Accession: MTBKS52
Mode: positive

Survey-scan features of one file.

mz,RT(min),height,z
110.023,14.39,1.9e1,-
117.965,14.39,1.2e1,-
508.498,14.39,8.1e0,-
161.970,14.39,6.1e0,-
468.453,14.39,5.1e0,-
546.510,14.39,4.1e0,-
466.440,14.40,2.0e1,-
539.212,14.40,1.4e1,-
125.963,14.40,5.1e0,-
182.971,14.41,4.3e1,-
223.995,14.41,3.4e1,-
604.607,14.41,8.1e0,-
293.905,14.41,7.5e0,-
465.266,14.42,3.7e1,-
100.015,14.42,1.7e1,-
186.993,14.43,3.9e1,-
138.987,14.43,1.5e1,-
468.465,14.44,1.2e1,-
156.989,14.44,1.0e1,-
103.960,14.44,4.1e0,-
113.021,14.45,3.6e1,-
286.917,14.45,1.2e1,-
554.575,14.45,1.2e1,-
112.109,14.45,5.1e0,-
602.576,14.46,7.1e0,-
110.020,14.47,1.8e1,-
422.397,14.47,1.6e1,-
338.349,14.47,1.3e1,-
244.902,14.47,1.1e1,-
594.598,14.47,6.1e0,-
188.992,14.47,6.1e0,-
664.456,14.47,4.1e0,-
313.283,14.48,2.7e1,-
576.565,14.48,1.2e1,-
539.195,14.48,1.1e1,-
178.998,14.48,1.0e1,-
408.378,14.48,7.1e0,-
369.196,14.48,6.1e0,-
141.992,14.49,3.1e1,-
117.967,14.49,8.2e0,-
137.970,14.49,1.0e1,-
466.273,14.49,8.1e0,-
564.567,14.50,1.5e1,-
928.253,14.50,6.7e0,-
580.595,14.51,1.2e1,-
608.606,14.51,9.1e0,-
186.985,14.52,3.5e1,-
391.812,14.52,9.1e0,-
610.642,14.52,5.1e0,-
527.447,14.52,4.1e0,-
156.998,14.53,8.1e0,-
182.197,14.54,1.2e1,-
102.510,14.54,4.1e0,-
101.077,14.55,2.5e1,-
145.965,14.56,2.8e1,-
338.364,14.56,1.2e1,-
284.920,14.57,2.9e1,-
552.559,14.57,1.1e1,-
480.462,14.58,1.6e1,-
158.974,14.58,1.1e1,-
125.973,14.58,7.1e0,-
161.990,14.58,6.1e0,-
182.970,14.59,4.3e1,-
186.989,14.59,4.1e1,-
110.023,14.59,1.5e1,-
102.137,14.59,1.2e1,-
274.908,14.59,5.1e0,-
223.997,14.60,3.0e1,-
113.965,14.60,1.1e1,-
256.272,14.60,2.1e1,-
102.131,14.60,1.4e1,-
154.972,14.60,1.0e1,-
112.077,14.60,5.9e0,-
284.925,14.61,3.4e1,-
447.265,14.61,3.0e1,-
588.539,14.61,8.1e0,1
644.618,14.61,6.6e0,-
677.703,14.61,5.1e0,-
225.007,14.61,5.1e0,-
165.996,14.62,2.3e1,-
313.284,14.62,2.2e1,-
144.993,14.62,1.6e1,-
165.993,14.63,1.6e1,-
244.904,14.63,1.5e1,-
677.679,14.63,5.1e0,-
594.619,14.64,1.0e1,-
536.521,14.64,1.0e1,-
505.470,14.64,4.1e0,-
142.998,14.65,2.2e1,-
580.581,14.65,1.3e1,-
628.599,14.65,7.1e0,-
635.650,14.65,5.1e0,-
636.311,14.65,1.3e1,-
112.969,14.65,7.1e0,-
100.967,14.65,6.1e0,-
313.916,14.66,1.2e1,-
596.619,14.66,1.1e1,-
539.541,14.66,5.1e0,-
388.148,14.67,1.6e1,-
504.450,14.67,1.0e1,-
103.962,14.67,6.1e0,-
676.685,14.67,6.1e0,-
534.501,14.68,1.4e1,-
608.625,14.68,1.3e1,-
464.422,14.68,1.0e1,-
160.991,14.68,6.3e0,-
507.494,14.68,6.1e0,-
721.395,14.68,6.1e0,-
591.568,14.68,6.1e0,-
101.076,14.69,3.0e1,-
149.029,14.69,1.2e1,-
579.577,14.69,8.1e0,-
496.497,14.70,1.5e1,-
655.349,14.70,9.1e0,-
125.973,14.70,8.1e0,-
622.633,14.71,1.2e1,-
154.975,14.71,6.8e0,-
494.478,14.71,1.1e1,-
101.015,14.71,1.1e1,-
456.474,14.71,6.4e0,-
142.995,14.72,2.3e1,-
546.522,14.72,1.4e1,-
102.130,14.72,1.2e1,-
649.632,14.72,9.1e0,-
605.616,14.72,6.1e0,-
186.986,14.73,4.2e1,-
141.990,14.73,3.7e1,-
458.777,14.73,5.1e0,-
532.514,14.74,1.2e1,-
562.536,14.75,1.4e1,-
608.603,14.75,1.3e1,-
580.589,14.75,1.3e1,-
662.660,14.75,1.1e1,-
637.632,14.75,1.0e1,-
271.102,14.75,6.1e0,-
642.593,14.75,5.1e0,-
245.887,14.76,3.3e1,-
113.017,14.76,2.8e1,-
562.549,14.76,1.6e1,-
506.473,14.76,1.4e1,-
481.479,14.76,7.1e0,-
680.687,14.76,6.1e0,-
100.016,14.76,2.2e1,-
141.964,14.76,2.1e1,-
581.582,14.76,7.7e0,-
637.325,14.77,2.9e1,-
241.894,14.77,2.2e1,-
508.491,14.77,2.1e1,-
639.179,14.77,1.3e1,-
182.202,14.77,8.1e0,-
185.998,14.78,1.1e1,-
533.484,14.78,6.4e0,-
690.620,14.78,4.1e0,-
520.499,14.79,2.4e1,-
596.626,14.79,1.6e1,-
507.284,14.79,1.0e1,-
224.992,14.79,7.1e0,-
100.019,14.80,2.1e1,-
620.623,14.80,1.8e1,-
604.579,14.80,1.5e1,-
523.502,14.80,1.0e1,-
250.883,14.80,7.1e0,-
575.402,14.80,6.3e0,-
245.895,14.81,4.4e1,-
566.577,14.81,2.1e1,-
536.525,14.81,1.5e1,-
616.572,14.81,1.0e1,-
154.968,14.81,6.1e0,-
692.690,14.81,6.1e0,-
485.293,14.81,5.1e0,-
286.913,14.82,1.8e1,-
644.630,14.82,1.1e1,-
648.655,14.82,1.4e1,-
580.604,14.82,1.4e1,-
704.716,14.82,1.0e1,-
598.533,14.82,9.1e0,-
438.415,14.82,5.1e0,-
494.811,14.83,9.1e0,-
635.649,14.83,8.1e0,-
555.578,14.83,6.1e0,-
470.465,14.83,6.1e0,-
447.264,14.84,1.8e1,-
145.963,14.85,2.6e1,-
522.509,14.85,1.6e1,-
562.550,14.85,1.6e1,-
482.471,14.85,1.4e1,-
588.572,14.85,1.3e1,-
533.506,14.85,8.1e0,-
167.992,14.86,9.1e0,-
113.522,14.86,8.1e0,-
140.473,14.86,6.1e0,-
468.475,14.87,1.2e1,-
161.977,14.87,7.1e0,-
662.654,14.87,1.5e1,-
247.889,14.87,1.5e1,-
656.622,14.87,9.4e0,-
622.648,14.88,1.9e1,-
114.019,14.88,1.6e1,-
548.526,14.88,1.5e1,-
537.530,14.88,1.1e1,-
633.638,14.88,9.1e0,-
507.502,14.89,7.8e0,-
518.483,14.90,1.4e1,-
604.597,14.90,1.3e1,-
224.998,14.90,1.1e1,-
470.474,14.90,1.1e1,-
554.576,14.91,1.9e1,-
506.478,14.91,1.8e1,-
567.580,14.91,1.3e1,-
574.544,14.91,1.3e1,-
125.978,14.92,1.4e1,-
113.966,14.92,1.1e1,-
547.524,14.93,1.0e1,-
178.993,14.93,7.1e0,-
223.997,14.93,4.3e1,-
142.994,14.93,2.3e1,-
606.593,14.93,2.2e1,-
524.527,14.93,1.9e1,-
156.998,14.93,1.8e1,-
146.987,14.93,1.4e1,-
282.912,14.93,8.1e0,-
563.549,14.94,1.1e1,-
100.018,14.95,2.9e1,-
110.025,14.95,2.6e1,-
546.523,14.95,1.6e1,-
551.559,14.95,1.3e1,-
147.955,14.95,9.1e0,-
354.951,14.95,7.5e0,-
493.466,14.96,1.1e1,-
526.450,14.96,8.3e0,-
244.902,14.97,2.9e1,-
544.515,14.97,9.1e0,-
215.900,14.97,8.1e0,-
548.545,14.98,2.0e1,-
145.961,14.98,4.2e1,-
138.984,14.98,2.5e1,-
522.518,14.98,2.4e1,-
102.134,14.98,1.7e1,-
483.470,14.98,1.1e1,-
542.554,14.98,1.1e1,-
580.583,14.99,2.2e1,-
568.608,14.99,2.1e1,-
546.503,14.99,1.6e1,-
661.656,14.99,1.1e1,-
114.020,15.00,2.3e1,-
566.578,15.00,2.2e1,-
648.647,15.00,1.9e1,-
622.637,15.00,1.9e1,-
256.922,15.01,2.8e1,-
186.991,15.02,4.4e1,-
508.504,15.02,2.9e1,-
113.968,15.02,1.9e1,-
595.622,15.02,1.4e1,-
535.497,15.02,6.1e0,-
520.510,15.03,2.4e1,-
146.985,15.03,2.4e1,-
644.634,15.03,2.2e1,-
507.478,15.03,6.7e0,-
578.586,15.03,2.7e1,-
604.603,15.03,2.1e1,-
506.495,15.03,1.8e1,-
570.489,15.03,1.2e1,-
572.518,15.03,1.2e1,-
534.508,15.04,2.3e1,-
564.565,15.04,2.2e1,-
102.092,15.04,8.1e0,-
636.653,15.05,2.4e1,-
286.921,15.05,2.4e1,-
549.548,15.05,1.4e1,-
468.468,15.05,1.4e1,-
676.687,15.05,1.0e1,-
726.696,15.05,4.1e0,-
618.623,15.06,2.1e1,-
490.450,15.06,1.2e1,-
538.540,15.07,2.4e1,-
102.511,15.07,1.7e1,-
498.519,15.07,1.5e1,-
111.285,15.07,1.1e1,-
661.676,15.07,1.0e1,-
666.704,15.07,8.1e0,-
610.632,15.08,2.0e1,-
117.968,15.09,2.4e1,-
660.648,15.09,1.8e1,-
111.798,15.09,7.1e0,-
514.554,15.09,1.0e1,-
580.597,15.10,2.9e1,-
546.512,15.10,2.4e1,-
508.493,15.10,2.2e1,-
650.679,15.10,1.9e1,-
518.478,15.10,1.8e1,-
258.921,15.10,1.6e1,-
103.960,15.10,1.4e1,-
537.524,15.10,1.4e1,-
179.004,15.10,1.2e1,-
137.970,15.11,2.2e1,-
650.657,15.11,1.8e1,-
545.500,15.11,1.2e1,-
631.592,15.11,9.1e0,-
138.984,15.12,3.9e1,-
142.998,15.12,3.5e1,-
338.349,15.12,2.5e1,-
114.019,15.12,2.3e1,-
100.966,15.12,2.1e1,-
171.153,15.12,7.3e0,-
485.523,15.12,4.1e0,-
508.505,15.13,3.2e1,-
256.927,15.14,2.9e1,-
453.806,15.14,2.5e1,-
624.653,15.14,2.0e1,-
649.664,15.14,1.4e1,-
146.982,15.14,2.5e1,-
156.997,15.14,2.3e1,-
518.490,15.14,1.8e1,-
167.992,15.14,1.6e1,-
530.477,15.14,8.1e0,-
110.525,15.14,5.8e0,-
588.582,15.15,2.1e1,-
154.969,15.15,1.7e1,-
630.607,15.15,1.5e1,-
544.516,15.15,1.1e1,-
608.631,15.16,2.7e1,-
590.571,15.16,2.7e1,-
605.584,15.16,1.3e1,-
187.988,15.16,1.1e1,-
532.494,15.17,2.4e1,-
207.026,15.17,8.3e0,-
622.638,15.18,2.0e1,-
564.557,15.19,3.3e1,-
520.508,15.19,2.6e1,-
149.032,15.19,1.2e1,-
566.580,15.20,2.9e1,-
590.582,15.20,2.6e1,-
579.573,15.20,1.6e1,-
101.014,15.20,3.7e1,-
548.531,15.20,3.2e1,-
240.898,15.20,1.1e1,-
550.553,15.21,3.5e1,-
604.592,15.21,2.6e1,-
244.892,15.21,1.8e1,-
125.975,15.21,1.5e1,-
247.892,15.21,1.4e1,-
102.510,15.21,1.4e1,-
471.335,15.21,9.1e0,-
618.606,15.22,2.8e1,-
576.565,15.22,2.6e1,-
715.193,15.22,2.1e1,-
117.966,15.22,2.1e1,-
494.827,15.22,1.9e1,-
660.648,15.22,1.8e1,-
652.658,15.22,1.8e1,-
313.917,15.22,1.7e1,-
539.535,15.22,1.5e1,-
452.428,15.22,1.2e1,-
714.687,15.22,1.1e1,-
142.995,15.23,3.5e1,-
540.560,15.23,2.9e1,-
527.550,15.23,1.2e1,-
136.030,15.23,1.1e1,-
187.993,15.23,9.1e0,-
553.574,15.24,1.9e1,-
927.275,15.24,1.8e1,-
100.960,15.25,2.6e1,-
648.659,15.25,2.1e1,-
498.515,15.25,2.1e1,-
113.972,15.25,1.6e1,-
702.701,15.25,1.4e1,-
481.472,15.25,1.0e1,-
110.023,15.25,2.9e1,-
103.961,15.25,2.0e1,-
480.463,15.25,1.8e1,-
610.637,15.26,2.9e1,-
634.641,15.26,2.7e1,-
928.235,15.26,7.1e0,-
128.963,15.26,7.1e0,-
486.816,15.26,5.1e0,-
114.019,15.27,2.4e1,-
521.499,15.27,1.7e1,-
102.132,15.27,1.7e1,-
658.631,15.27,1.6e1,-
608.627,15.28,3.4e1,-
650.679,15.28,2.7e1,-
494.483,15.28,2.5e1,-
567.584,15.28,2.3e1,-
626.545,15.28,6.1e0,-
632.634,15.29,2.7e1,1
567.574,15.29,1.8e1,-
647.627,15.29,1.7e1,-
102.012,15.29,6.1e0,-
534.516,15.30,3.6e1,-
166.001,15.30,3.2e1,-
100.965,15.30,2.4e1,-
646.638,15.30,2.2e1,-
666.684,15.30,2.0e1,-
678.688,15.30,1.8e1,-
577.567,15.30,1.8e1,-
137.972,15.30,1.4e1,-
513.522,15.30,1.2e1,-
531.488,15.30,9.4e0,-
526.542,15.31,3.8e1,-
592.593,15.31,3.6e1,1
